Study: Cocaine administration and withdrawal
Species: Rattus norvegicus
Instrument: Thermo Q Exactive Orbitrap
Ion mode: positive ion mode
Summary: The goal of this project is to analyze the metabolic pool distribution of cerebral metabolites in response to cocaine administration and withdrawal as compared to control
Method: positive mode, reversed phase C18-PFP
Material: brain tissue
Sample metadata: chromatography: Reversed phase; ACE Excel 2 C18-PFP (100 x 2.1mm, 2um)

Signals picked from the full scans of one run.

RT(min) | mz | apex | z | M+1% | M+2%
2.08 | 233.2 | 3.6e4 | - | - | -
2.08 | 364.3 | 3.5e4 | - | - | -
2.08 | 264.0 | 3.2e4 | - | - | -
2.08 | 452.3 | 3.0e4 | - | - | -
2.08 | 419.9 | 1.1e5 | 1 | 9 | -
2.08 | 666.0 | 8.0e4 | 1 | 17 | -
2.08 | 204.2 | 3.6e4 | - | - | -
2.08 | 231.2 | 3.6e4 | - | - | -
2.08 | 315.3 | 2.9e4 | - | - | -
2.09 | 212.1 | 1.2e5 | - | - | -
2.09 | 229.0 | 1.0e5 | - | - | -
2.09 | 419.2 | 7.8e4 | - | - | -
2.09 | 210.0 | 7.7e4 | - | - | -
2.09 | 598.1 | 5.0e4 | - | - | -
2.09 | 293.3 | 2.8e4 | - | - | -
2.10 | 418.1 | 1.2e5 | - | - | -
2.10 | 551.0 | 8.4e4 | 1 | 25 | -
2.10 | 429.1 | 4.9e4 | - | - | -
2.10 | 451.2 | 3.2e4 | - | - | -
2.10 | 290.4 | 3.0e4 | - | - | -
2.10 | 95.1 | 4.1e4 | - | - | -
2.10 | 261.1 | 4.1e4 | - | - | -
2.10 | 187.0 | 3.9e4 | - | - | -
2.11 | 195.0 | 7.6e4 | - | - | -
2.11 | 152.2 | 4.4e4 | - | - | -
2.11 | 713.5 | 2.9e4 | - | - | -
2.12 | 509.7 | 1.0e5 | - | - | -
2.12 | 237.2 | 5.4e4 | - | - | -
2.12 | 555.3 | 4.3e4 | - | - | -
2.12 | 511.3 | 4.1e4 | - | - | -
2.12 | 482.5 | 3.6e4 | - | - | -
2.12 | 408.3 | 3.5e4 | - | - | -
2.12 | 515.4 | 2.8e4 | - | - | -
2.13 | 624.8 | 5.4e4 | - | - | -
2.13 | 482.2 | 3.2e4 | - | - | -
2.13 | 417.1 | 3.1e4 | - | - | -
2.14 | 743.8 | 4.6e4 | - | - | -
2.14 | 937.2 | 4.3e4 | 1 | 57 | -
2.14 | 240.1 | 4.2e4 | - | - | -
2.14 | 257.0 | 3.2e4 | - | - | -
2.14 | 643.1 | 3.1e4 | - | - | -
2.14 | 161.1 | 2.8e4 | - | - | -
2.14 | 703.8 | 2.8e4 | - | - | -
2.15 | 519.9 | 8.0e4 | - | - | -
2.15 | 357.3 | 7.0e4 | - | - | -
2.15 | 367.3 | 4.1e4 | - | - | -
2.15 | 295.1 | 4.1e4 | 1 | 33 | -
2.15 | 255.0 | 3.1e4 | - | - | -
2.15 | 423.5 | 6.7e4 | - | - | -
2.16 | 393.3 | 2.9e4 | - | - | -
2.17 | 258.8 | 5.0e4 | - | - | -
2.17 | 445.2 | 3.4e4 | - | - | -
2.17 | 264.0 | 3.2e4 | - | - | -
2.18 | 501.2 | 1.0e5 | 1 | 29 | 18
2.18 | 499.1 | 1.0e5 | 1 | 43 | -
2.18 | 202.0 | 4.6e4 | - | - | -
2.18 | 251.2 | 2.7e4 | - | - | -
2.19 | 280.0 | 2.7e4 | - | - | -
2.19 | 253.1 | 5.0e4 | - | - | -
2.19 | 416.1 | 3.1e4 | - | - | -
2.21 | 300.3 | 6.1e4 | - | - | -
2.21 | 743.4 | 3.3e4 | - | - | -
2.21 | 467.2 | 3.2e4 | 1 | 41 | -
2.21 | 654.9 | 2.8e4 | - | - | -
2.21 | 404.2 | 1.3e5 | - | - | -
2.21 | 436.0 | 8.2e4 | 1 | 22 | -
2.21 | 301.3 | 6.9e4 | 1 | 32 | -
2.21 | 192.3 | 5.8e4 | - | - | -
2.21 | 193.3 | 4.6e4 | - | - | -
2.21 | 269.9 | 4.1e4 | - | - | -
2.21 | 497.1 | 3.2e4 | 1 | 24 | -
2.22 | 403.0 | 6.9e4 | - | - | -
2.22 | 83.0 | 3.1e4 | - | - | -
2.22 | 435.2 | 3.0e4 | - | - | -
2.23 | 397.9 | 5.8e4 | - | - | -
2.23 | 661.9 | 2.7e4 | - | - | -
2.23 | 354.2 | 1.3e5 | 1 | 15 | -
2.23 | 807.4 | 4.2e4 | - | - | -
2.23 | 820.7 | 4.1e4 | - | - | -
2.23 | 134.1 | 2.8e4 | - | - | -
2.23 | 915.8 | 2.8e4 | - | - | -
2.24 | 281.1 | 6.0e4 | - | - | -
2.24 | 117.2 | 5.0e4 | - | - | -
2.24 | 869.8 | 4.4e4 | 1 | 60 | -
2.24 | 317.9 | 4.1e4 | - | - | -
2.24 | 432.0 | 3.1e4 | - | - | -
2.24 | 443.2 | 3.0e4 | - | - | -
2.24 | 788.1 | 2.7e4 | - | - | -
2.24 | 223.2 | 8.4e4 | - | - | -
2.24 | 526.0 | 3.4e4 | - | - | -
2.25 | 239.2 | 4.2e4 | - | - | -
2.25 | 350.9 | 4.1e4 | - | - | -
2.25 | 261.2 | 4.0e4 | - | - | -
2.26 | 164.1 | 6.3e4 | - | - | -
2.26 | 456.5 | 5.9e4 | - | - | -
2.26 | 147.1 | 5.4e4 | - | - | -
2.26 | 457.5 | 4.3e4 | - | - | -
2.26 | 488.4 | 2.9e4 | 1 | 27 | -
2.27 | 612.8 | 3.3e4 | - | - | -
2.27 | 646.0 | 8.7e4 | - | - | -
